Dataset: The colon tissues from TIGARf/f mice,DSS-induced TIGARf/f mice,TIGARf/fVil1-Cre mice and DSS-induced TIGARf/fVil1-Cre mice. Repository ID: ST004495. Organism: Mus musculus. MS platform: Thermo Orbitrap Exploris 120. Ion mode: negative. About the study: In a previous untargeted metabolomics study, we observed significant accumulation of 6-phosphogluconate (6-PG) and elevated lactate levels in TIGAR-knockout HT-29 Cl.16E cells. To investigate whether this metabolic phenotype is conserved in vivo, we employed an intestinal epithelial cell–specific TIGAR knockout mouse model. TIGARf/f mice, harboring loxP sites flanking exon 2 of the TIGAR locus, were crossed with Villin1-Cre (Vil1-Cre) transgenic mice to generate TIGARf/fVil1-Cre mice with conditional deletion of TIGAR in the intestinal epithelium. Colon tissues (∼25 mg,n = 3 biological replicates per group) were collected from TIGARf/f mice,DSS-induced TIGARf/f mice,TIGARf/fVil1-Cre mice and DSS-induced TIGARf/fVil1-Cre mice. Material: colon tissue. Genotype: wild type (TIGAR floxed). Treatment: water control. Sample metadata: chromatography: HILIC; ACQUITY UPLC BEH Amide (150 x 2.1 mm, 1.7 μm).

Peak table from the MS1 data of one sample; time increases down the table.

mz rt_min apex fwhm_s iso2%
167.1441 1.09 3.4e5 2 -
182.0584 1.09 3.0e5 2 -
470.1816 1.09 2.7e5 2 -
297.2436 1.09 2.0e5 3 -
574.4509 1.09 2.0e5 1 -
224.0275 1.09 1.5e5 2 -
225.0250 1.09 1.5e5 2 -
184.0104 1.09 1.3e5 7 -
171.9806 1.09 1.3e5 1 -
343.1908 1.10 5.3e5 2 -
419.3137 1.10 3.8e5 2 -
339.3269 1.10 2.8e5 2 -
717.5994 1.10 1.4e5 1 -
386.1964 1.10 1.4e5 1 -
654.6040 1.10 1.4e5 1 -
495.2701 1.10 6.8e5 1 -
150.0019 1.10 3.9e5 1 -
577.2736 1.10 2.7e5 1 -
93.0207 1.10 2.7e5 10 -
417.2985 1.10 2.1e5 2 -
148.0404 1.10 1.9e5 1 -
437.2671 1.10 1.8e5 1 -
497.3289 1.10 1.6e5 2 -
303.1453 1.10 1.2e5 1 -
351.2323 1.10 1.2e5 6 -
227.2017 1.10 7.9e5 3 -
416.2414 1.10 7.0e5 1 -
217.0174 1.10 5.6e5 2 -
429.2408 1.10 4.3e5 1 -
415.2840 1.10 3.3e5 2 -
232.9246 1.10 2.8e5 7 -
323.2956 1.10 2.5e5 1 -
261.0802 1.10 1.5e5 1 -
393.2986 1.11 4.9e5 1 -
319.2643 1.11 3.0e5 1 -
473.2845 1.11 3.0e5 2 -
659.5017 1.11 2.8e5 1 -
157.1234 1.11 2.5e5 11 -
392.2418 1.11 2.3e5 1 -
211.1703 1.11 2.0e5 1 -
317.2490 1.11 2.0e5 1 -
163.0401 1.11 1.9e5 2 -
394.2572 1.11 1.7e5 1 -
471.2705 1.11 1.5e5 1 -
288.9951 1.11 1.3e5 7 -
244.9654 1.11 1.2e5 7 -
219.1059 1.11 9.9e5 2 -
251.0962 1.11 6.2e5 2 -
403.2253 1.11 6.0e5 1 -
370.2359 1.11 4.6e5 1 -
637.5174 1.11 3.5e5 1 -
237.1859 1.11 3.0e5 3 -
414.2258 1.11 2.8e5 2 -
401.2352 1.11 2.7e5 1 -
484.3024 1.11 2.2e5 1 -
295.1378 1.11 2.0e5 3 -
366.2255 1.12 6.6e5 2 -
635.5010 1.12 5.5e5 2 -
467.2387 1.12 5.5e5 2 -
213.1860 1.12 5.0e5 4 -
549.3199 1.12 3.4e5 3 -
445.2552 1.12 3.0e5 2 -
241.1558 1.12 2.9e5 1 -
242.1762 1.12 1.7e5 8 -
268.1302 1.12 1.5e5 6 -
443.3560 1.12 9.7e5 1 -
379.2254 1.12 5.0e5 2 -
129.0558 1.12 3.8e5 5 -
119.9470 1.12 3.8e5 9 -
236.0964 1.12 3.3e5 1 -
293.2490 1.12 3.3e5 2 -
317.1613 1.12 3.1e5 2 -
118.9926 1.12 2.1e5 9 -
368.2207 1.13 9.0e5 2 -
482.2867 1.13 7.9e5 1 -
187.0513 1.13 7.9e5 1 -
565.5202 1.13 7.6e5 1 -
117.9287 1.13 7.0e5 35 -
261.0437 1.13 6.5e5 1 -
645.4288 1.13 4.7e5 1 -
341.2223 1.13 4.4e5 2 -
75.8089 1.13 4.4e5 1 -
441.2521 1.13 3.5e5 2 -
935.7075 1.13 2.9e5 1 -
421.2985 1.13 2.9e5 1 -
627.4731 1.13 2.3e5 1 -
461.2235 1.13 2.1e5 1 -
671.5207 1.13 9.0e5 1 -
203.0818 1.13 7.8e5 3 -
691.4892 1.13 7.8e5 1 -
70.8166 1.13 7.4e5 2 -
377.2358 1.13 6.4e5 2 -
373.0445 1.13 4.9e5 1 -
655.4697 1.13 4.6e5 2 -
669.5037 1.13 4.4e5 1 -
713.4652 1.13 4.2e5 2 -
403.2882 1.13 4.1e5 1 -
346.2357 1.13 3.6e5 2 -
404.1840 1.13 3.1e5 1 -
159.0564 1.13 2.7e5 1 -
